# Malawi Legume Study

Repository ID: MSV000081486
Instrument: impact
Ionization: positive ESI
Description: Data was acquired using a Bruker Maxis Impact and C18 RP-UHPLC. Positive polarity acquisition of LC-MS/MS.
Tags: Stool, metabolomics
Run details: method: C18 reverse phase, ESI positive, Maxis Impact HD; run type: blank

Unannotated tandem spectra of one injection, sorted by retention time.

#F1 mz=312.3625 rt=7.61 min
105.034 : 7
113.027 : 2
118.078 : 2
121.150 : 2
126.011 : 2
135.117 : 3
141.091 : 2
141.162 : 4
149.070 : 4
149.099 : 3
189.097 : 4
212.097 : 4
268.268 : 3
270.255 : 2
270.283 : 5
271.264 : 3
271.290 : 4
293.136 : 3
296.339 : 2
312.364 : 100

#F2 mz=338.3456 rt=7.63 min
83.086 : 11
97.100 : 17
119.060 : 10
129.107 : 13
164.983 : 11
165.167 : 8
216.131 : 16
254.243 : 10
291.895 : 8
301.285 : 13
310.312 : 14
310.862 : 10
321.280 : 10
321.313 : 20
336.132 : 10
338.342 : 100

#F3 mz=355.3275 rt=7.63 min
75.027 : 10
77.006 : 13
79.002 : 3
79.023 : 6
89.044 : 3
93.038 : 8
95.017 : 12
97.101 : 6
99.064 : 3
107.051 : 4
113.078 : 3
117.075 : 21
129.072 : 4
131.090 : 24
132.092 : 4
135.084 : 3
145.103 : 5
147.084 : 9
295.284 : 9
313.294 : 36
314.297 : 7
315.300 : 4
331.305 : 100
332.306 : 27
333.310 : 6
349.314 : 21
350.319 : 5
353.295 : 4

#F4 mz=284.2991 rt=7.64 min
83.086 : 6
88.076 : 5
100.076 : 4
102.086 : 4
115.074 : 4
123.079 : 4
139.117 : 4
149.097 : 4
150.953 : 2
153.126 : 2
170.994 : 3
183.096 : 4
209.193 : 2
223.167 : 3
241.235 : 4
247.242 : 3
261.170 : 3
267.029 : 4
267.146 : 4
282.239 : 3
284.295 : 100

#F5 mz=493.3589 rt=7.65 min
138.138 : 59
139.025 : 59
142.087 : 51
161.068 : 46
171.014 : 54
263.163 : 59
266.149 : 83
269.218 : 49
269.723 : 54
270.157 : 100
284.268 : 63
298.360 : 61
307.097 : 51
311.269 : 76
373.215 : 61
390.244 : 49
396.301 : 56
447.211 : 66
451.272 : 49
455.304 : 95
475.395 : 59
475.420 : 85
477.403 : 85
477.459 : 51
479.385 : 59
489.529 : 59
490.315 : 98
491.337 : 93

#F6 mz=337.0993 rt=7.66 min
80.954 : 71
81.071 : 100
100.073 : 55
114.093 : 68
137.140 : 71
174.106 : 89
213.858 : 50
248.881 : 53
264.199 : 50
319.244 : 76
335.162 : 45
335.233 : 58
335.285 : 42

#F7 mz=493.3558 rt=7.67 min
89.060 : 14
98.979 : 14
117.090 : 15
121.015 : 13
123.117 : 19
127.072 : 17
133.102 : 12
191.148 : 17
191.969 : 15
209.079 : 15
215.132 : 13
236.144 : 12
244.099 : 14
249.262 : 14
251.126 : 12
270.307 : 13
278.185 : 15
299.352 : 16
302.166 : 18
321.178 : 15
339.716 : 19
395.197 : 15
434.738 : 18
441.457 : 22
471.379 : 12
476.460 : 15
491.345 : 22
493.349 : 100

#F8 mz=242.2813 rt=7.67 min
85.106 : 100
97.102 : 35
143.088 : 40
189.089 : 32
231.140 : 42

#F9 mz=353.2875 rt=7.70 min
75.027 : 12
77.006 : 16
80.021 : 3
85.103 : 3
95.016 : 14
111.116 : 5
117.075 : 11
121.067 : 3
122.072 : 3
131.092 : 22
135.083 : 4
145.103 : 4
147.085 : 12
161.101 : 3
295.277 : 3
313.295 : 28
314.294 : 7
331.306 : 100
332.307 : 23
333.324 : 5
349.317 : 16

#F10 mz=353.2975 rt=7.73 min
75.028 : 6
77.008 : 6
79.022 : 6
93.038 : 8
95.016 : 9
113.027 : 4
113.080 : 4
117.075 : 12
121.064 : 4
131.089 : 12
135.086 : 3
147.083 : 10
149.100 : 6
167.177 : 4
295.283 : 3
313.295 : 25
314.295 : 6
331.305 : 100
332.307 : 20
333.307 : 3
349.317 : 6
350.318 : 3
351.215 : 3

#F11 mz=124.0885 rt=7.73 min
83.064 : 3
84.062 : 4
124.087 : 100

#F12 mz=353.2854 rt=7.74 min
75.027 : 6
77.006 : 9
79.021 : 5
93.037 : 4
95.017 : 14
97.101 : 3
113.029 : 3
117.074 : 12
121.068 : 3
131.090 : 15
135.084 : 5
147.084 : 8
149.101 : 5
295.284 : 4
313.295 : 24
314.291 : 4
331.304 : 100
332.305 : 17
349.317 : 18
353.286 : 24

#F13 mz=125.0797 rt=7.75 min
83.059 : 100

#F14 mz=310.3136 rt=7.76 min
86.060 : 31
111.117 : 19
114.092 : 21
121.102 : 23
128.111 : 15
136.116 : 22
155.071 : 19
181.084 : 25
183.073 : 33
184.888 : 30
212.119 : 23
270.285 : 29
271.285 : 14
273.150 : 18
274.096 : 21
275.191 : 23
276.094 : 23
276.195 : 20
277.219 : 16
280.299 : 14
293.290 : 16
310.316 : 100

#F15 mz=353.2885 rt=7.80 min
75.027 : 7
77.007 : 10
89.040 : 4
93.037 : 7
95.018 : 13
97.103 : 6
117.074 : 17
131.088 : 19
135.084 : 4
145.106 : 4
147.085 : 10
161.102 : 3
165.098 : 4
295.286 : 4
313.291 : 26
314.298 : 7
331.303 : 100
332.308 : 23
333.306 : 3
349.312 : 9
353.284 : 25

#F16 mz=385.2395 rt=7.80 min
85.089 : 6
93.073 : 5
159.117 : 8
188.031 : 5
200.171 : 5
287.125 : 6
288.126 : 7
300.154 : 6
324.327 : 11
324.893 : 5
327.203 : 6
333.210 : 5
338.338 : 6
341.179 : 6
367.211 : 7
383.270 : 16
385.236 : 100

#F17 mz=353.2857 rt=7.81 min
75.027 : 18
76.030 : 5
77.006 : 12
79.022 : 11
83.086 : 7
85.103 : 3
93.040 : 11
95.017 : 12
97.102 : 3
99.066 : 4
107.053 : 10
111.116 : 4
117.076 : 12
118.077 : 4
131.089 : 22
135.084 : 5
145.105 : 5
147.084 : 5
149.098 : 4
245.235 : 4
313.291 : 29
314.305 : 3
331.306 : 100
332.306 : 21
349.315 : 25
350.324 : 4
353.288 : 37

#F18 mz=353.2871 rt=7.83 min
75.028 : 16
77.006 : 4
83.086 : 4
93.037 : 7
95.016 : 12
99.063 : 5
107.053 : 4
117.075 : 13
129.073 : 5
131.089 : 12
135.084 : 6
145.104 : 4
147.084 : 12
149.099 : 5
313.294 : 28
314.299 : 6
331.305 : 100
332.308 : 16
349.315 : 25
350.320 : 6
353.284 : 26

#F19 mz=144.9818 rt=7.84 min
104.045 : 26
121.908 : 6
121.966 : 100
122.966 : 8
123.962 : 8
144.981 : 20

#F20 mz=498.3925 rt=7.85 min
90.977 : 10
125.055 : 12
137.014 : 12
138.097 : 12
168.040 : 13
170.987 : 13
180.061 : 12
226.957 : 16
255.120 : 10
262.172 : 13
279.241 : 14
294.203 : 12
298.970 : 10
315.286 : 12
345.205 : 11
411.203 : 12
457.380 : 12
475.412 : 14
476.328 : 10
476.404 : 11
493.441 : 15
495.341 : 16
495.583 : 35
495.814 : 13
495.848 : 14
496.264 : 21
496.844 : 24
498.385 : 100

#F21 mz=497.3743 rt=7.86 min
95.089 : 11
119.083 : 11
137.014 : 13
137.042 : 11
147.118 : 13
151.125 : 12
155.024 : 20
168.088 : 11
171.009 : 17
191.002 : 11
225.013 : 11
311.253 : 10
324.732 : 10
331.302 : 10
356.963 : 10
374.258 : 10
433.397 : 14
458.342 : 17
475.407 : 17
477.303 : 10
477.400 : 20
479.241 : 13
494.342 : 10
494.570 : 100
495.272 : 14
495.351 : 32
495.566 : 27
495.844 : 11

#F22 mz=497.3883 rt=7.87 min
80.949 : 7
121.010 : 6
121.032 : 7
122.991 : 7
152.012 : 8
154.967 : 8
171.022 : 13
185.152 : 5
203.163 : 6
223.035 : 9
238.177 : 7
267.104 : 6
271.116 : 5
293.118 : 6
313.277 : 15
318.863 : 6
353.870 : 6
433.098 : 6
437.777 : 9
467.493 : 10
475.402 : 16
494.567 : 31
495.188 : 6
495.261 : 9
495.332 : 6
495.395 : 9
495.583 : 28
497.386 : 100

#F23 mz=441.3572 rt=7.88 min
95.083 : 8
125.132 : 8
132.046 : 8
159.073 : 8
167.075 : 8
185.108 : 7
192.058 : 7
193.125 : 6
199.000 : 6
239.010 : 6
253.100 : 7
257.089 : 6
295.147 : 8
340.045 : 6
353.285 : 12
385.186 : 8
401.002 : 8
421.285 : 7
425.309 : 9
433.815 : 8
437.742 : 9
438.266 : 11
438.499 : 7
439.144 : 19
439.238 : 9
439.272 : 6
439.334 : 8
441.355 : 100

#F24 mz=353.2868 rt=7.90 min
75.026 : 8
77.006 : 8
79.021 : 5
93.036 : 13
95.018 : 18
97.104 : 4
99.065 : 6
107.054 : 4
113.080 : 4
117.074 : 18
118.076 : 3
131.089 : 23
135.085 : 5
136.088 : 4
147.086 : 4
149.101 : 3
251.281 : 3
313.296 : 32
314.297 : 5
331.304 : 100
332.309 : 28
349.318 : 22
351.281 : 3
353.287 : 77

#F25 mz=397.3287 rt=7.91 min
95.085 : 5
125.001 : 6
125.134 : 6
149.994 : 7
157.087 : 5
163.078 : 6
181.094 : 10
209.167 : 5
224.100 : 6
227.207 : 6
291.277 : 5
332.184 : 5
353.251 : 5
353.289 : 9
354.293 : 37
355.290 : 10
357.282 : 6
361.153 : 5
366.778 : 15
369.201 : 8
375.766 : 10
377.270 : 6
379.261 : 5
387.006 : 5
395.172 : 5
395.227 : 18
395.318 : 13
397.330 : 100

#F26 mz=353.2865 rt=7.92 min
75.028 : 17
77.006 : 7
79.022 : 7
89.045 : 3
93.036 : 7
95.017 : 17
97.101 : 3
99.062 : 5
103.058 : 4
117.073 : 14
131.089 : 12
132.088 : 4
135.084 : 3
147.083 : 9
313.292 : 27
314.300 : 5
329.291 : 3
331.304 : 100
332.307 : 17
349.314 : 16
350.325 : 6
353.287 : 58

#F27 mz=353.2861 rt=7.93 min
75.028 : 7
77.007 : 10
79.022 : 4
95.017 : 19
113.026 : 5
117.073 : 10
131.089 : 14
147.084 : 8
295.282 : 3
313.293 : 37
314.298 : 6
331.218 : 3
331.305 : 100
332.307 : 25
349.315 : 14
353.286 : 45

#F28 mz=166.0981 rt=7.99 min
85.041 : 9
95.063 : 8
124.085 : 73
125.076 : 23
141.918 : 12
148.085 : 6
150.069 : 5
166.099 : 100

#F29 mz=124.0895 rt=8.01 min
83.062 : 4
115.964 : 2
124.088 : 100

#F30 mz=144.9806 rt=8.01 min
121.968 : 100
131.964 : 11
135.961 : 6
144.984 : 23

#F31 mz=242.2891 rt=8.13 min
85.103 : 6
184.892 : 4
185.043 : 6
223.143 : 5
226.103 : 6
242.288 : 100

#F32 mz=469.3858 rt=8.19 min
89.061 : 10
153.008 : 10
171.018 : 7
171.126 : 7
173.009 : 6
184.888 : 7
188.111 : 9
198.987 : 8
233.035 : 8
234.221 : 6
239.119 : 18
240.117 : 6
268.868 : 8
269.168 : 8
284.129 : 7
313.159 : 9
319.318 : 10
343.319 : 6
406.315 : 7
422.218 : 6
433.407 : 7
445.921 : 8
464.163 : 7
466.474 : 6
466.546 : 18
467.545 : 8
467.817 : 8
469.386 : 100

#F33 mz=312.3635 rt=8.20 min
80.949 : 3
95.087 : 3
124.088 : 3
142.947 : 2
160.969 : 4
174.075 : 4
181.168 : 3
184.891 : 4
185.108 : 2
227.259 : 3
238.231 : 2
242.842 : 2
255.122 : 3
267.158 : 5
270.254 : 3
272.923 : 2
310.207 : 3
312.366 : 100

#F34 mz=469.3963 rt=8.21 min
83.077 : 36
89.063 : 28
121.103 : 43
125.098 : 43
131.006 : 33
137.010 : 36
153.010 : 44
171.015 : 72
173.025 : 34
221.111 : 34
241.157 : 33
264.910 : 34
292.170 : 30
304.825 : 36
352.795 : 31
368.812 : 48
380.191 : 48
408.298 : 48
413.170 : 59
413.262 : 34
413.387 : 52
452.318 : 34
453.230 : 30
466.542 : 51
467.314 : 52
467.370 : 31
467.548 : 100
467.820 : 44

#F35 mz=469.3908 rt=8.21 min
80.949 : 8
88.055 : 11
124.087 : 11
137.011 : 13
171.015 : 17
225.044 : 9
239.103 : 12
239.155 : 8
286.302 : 11
295.106 : 10
321.011 : 11
329.146 : 9
345.370 : 9
402.761 : 10
408.168 : 8
413.264 : 8
418.781 : 8
427.301 : 9
449.321 : 14
451.117 : 11
451.427 : 11
466.240 : 11
466.323 : 15
466.440 : 10
467.329 : 17
467.385 : 13
467.544 : 16
469.388 : 100

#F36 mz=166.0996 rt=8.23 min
107.059 : 18
124.089 : 100
125.086 : 30
139.099 : 7
148.040 : 5
149.078 : 7
166.099 : 87

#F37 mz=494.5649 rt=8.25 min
80.947 : 57
81.031 : 59
87.045 : 76
99.083 : 57
109.104 : 54
117.091 : 100
132.986 : 73
133.079 : 81
146.090 : 62
153.008 : 51
171.014 : 49
177.110 : 73
190.069 : 57
209.083 : 68
237.223 : 62
242.289 : 86
252.871 : 49
265.261 : 62
270.319 : 92
277.273 : 57
294.947 : 49
310.831 : 78
321.243 : 73
347.332 : 78
356.922 : 54
471.345 : 54
479.377 : 59
491.672 : 73

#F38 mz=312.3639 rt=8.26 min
87.037 : 3
90.976 : 2
99.082 : 3
149.061 : 3
153.093 : 2
182.085 : 3
184.890 : 2
200.201 : 2
208.898 : 2
230.147 : 3
269.285 : 3
270.278 : 2
296.297 : 3
310.808 : 2
312.364 : 100

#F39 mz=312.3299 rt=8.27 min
83.087 : 5
111.118 : 7
138.074 : 6
184.890 : 7
185.043 : 6
192.073 : 6
195.144 : 4
200.200 : 5
211.860 : 6
238.089 : 8
268.266 : 9
270.287 : 6
271.743 : 10
287.281 : 6
294.251 : 5
310.306 : 6
312.329 : 100

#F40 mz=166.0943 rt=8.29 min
84.040 : 8
124.088 : 100
125.073 : 25
125.092 : 33
126.144 : 11
148.086 : 22
149.077 : 20
150.067 : 19
150.096 : 8
156.099 : 10

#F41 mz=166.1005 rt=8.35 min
85.039 : 7
106.905 : 7
107.065 : 13
124.088 : 100
125.083 : 22
148.075 : 12
149.063 : 5
166.099 : 94

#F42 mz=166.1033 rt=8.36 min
83.063 : 5
84.047 : 18
84.082 : 4
124.089 : 100
125.075 : 15
148.087 : 17
150.065 : 6

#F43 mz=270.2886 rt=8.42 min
138.101 : 63
148.079 : 60
156.143 : 84
185.102 : 47
227.034 : 40
230.143 : 100
231.145 : 51
233.078 : 56
235.210 : 37
238.912 : 37
242.127 : 42

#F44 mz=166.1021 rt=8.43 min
83.064 : 12
98.060 : 6
123.097 : 4
124.088 : 42
125.076 : 5
126.067 : 3
126.102 : 3
126.122 : 3
148.086 : 15
149.069 : 5
166.099 : 100

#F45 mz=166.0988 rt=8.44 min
108.044 : 7
124.090 : 100
125.074 : 18
125.087 : 19
129.052 : 4
138.071 : 7
139.967 : 4
149.083 : 5
166.100 : 66

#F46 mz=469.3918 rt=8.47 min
80.950 : 6
83.086 : 9
109.104 : 5
110.105 : 5
153.009 : 7
156.027 : 6
170.054 : 5
171.141 : 7
190.908 : 5
197.065 : 4
198.090 : 8
200.951 : 5
201.095 : 4
212.131 : 5
251.944 : 5
284.819 : 6
286.046 : 5
335.077 : 5
343.775 : 11
372.098 : 6
431.373 : 6
451.349 : 5
466.536 : 7
467.176 : 6
467.324 : 14
467.370 : 8
467.535 : 16
469.391 : 100

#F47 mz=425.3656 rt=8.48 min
90.978 : 7
101.081 : 7
151.019 : 6
184.892 : 10
189.008 : 5
203.061 : 10
219.142 : 7
224.218 : 6
226.946 : 6
238.025 : 6
248.139 : 5
252.879 : 5
284.824 : 5
285.814 : 7
310.834 : 5
317.215 : 7
324.301 : 6
324.340 : 12
325.088 : 5
335.178 : 5
364.169 : 5
367.216 : 5
367.337 : 5
381.331 : 11
386.155 : 6
423.262 : 6
423.338 : 12
425.367 : 100

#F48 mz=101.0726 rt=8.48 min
82.071 : 8
83.085 : 15
84.083 : 10
88.991 : 10
101.072 : 100

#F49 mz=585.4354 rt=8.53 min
80.949 : 8
99.080 : 11
128.951 : 8
170.194 : 7
176.069 : 9
190.896 : 7
216.919 : 8
227.128 : 7
247.929 : 9
250.061 : 8
272.248 : 7
276.045 : 8
285.957 : 9
303.168 : 8
346.792 : 8
359.202 : 7
389.255 : 7
401.133 : 7
408.215 : 8
519.368 : 11
560.390 : 12
582.402 : 11
582.552 : 7
583.298 : 8
583.392 : 31
583.464 : 14
583.898 : 11
585.437 : 100

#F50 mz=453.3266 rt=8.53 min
155.104 : 13
169.172 : 15
170.152 : 20
181.130 : 13
183.142 : 10
187.036 : 100
188.036 : 18
198.184 : 10
199.185 : 11
200.869 : 9
214.995 : 11
216.916 : 10
232.157 : 9
239.097 : 9
242.828 : 13
244.981 : 14
252.880 : 10
270.317 : 10
294.045 : 9
310.307 : 24
311.312 : 15
386.742 : 10
407.347 : 10
414.268 : 11
433.432 : 11
450.329 : 10
450.742 : 14
451.368 : 17

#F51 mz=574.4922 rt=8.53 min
148.049 : 7
175.016 : 6
175.071 : 8
199.128 : 6
226.995 : 6
256.235 : 6
262.081 : 5
262.254 : 6
273.941 : 6
277.757 : 6
293.209 : 9
297.066 : 7
298.281 : 6
298.348 : 16
313.701 : 8
314.869 : 6
315.058 : 6
320.198 : 7
326.376 : 32
463.765 : 7
472.826 : 7
527.352 : 7
551.360 : 6
571.466 : 8
572.310 : 7
572.415 : 10
572.508 : 8
574.499 : 100
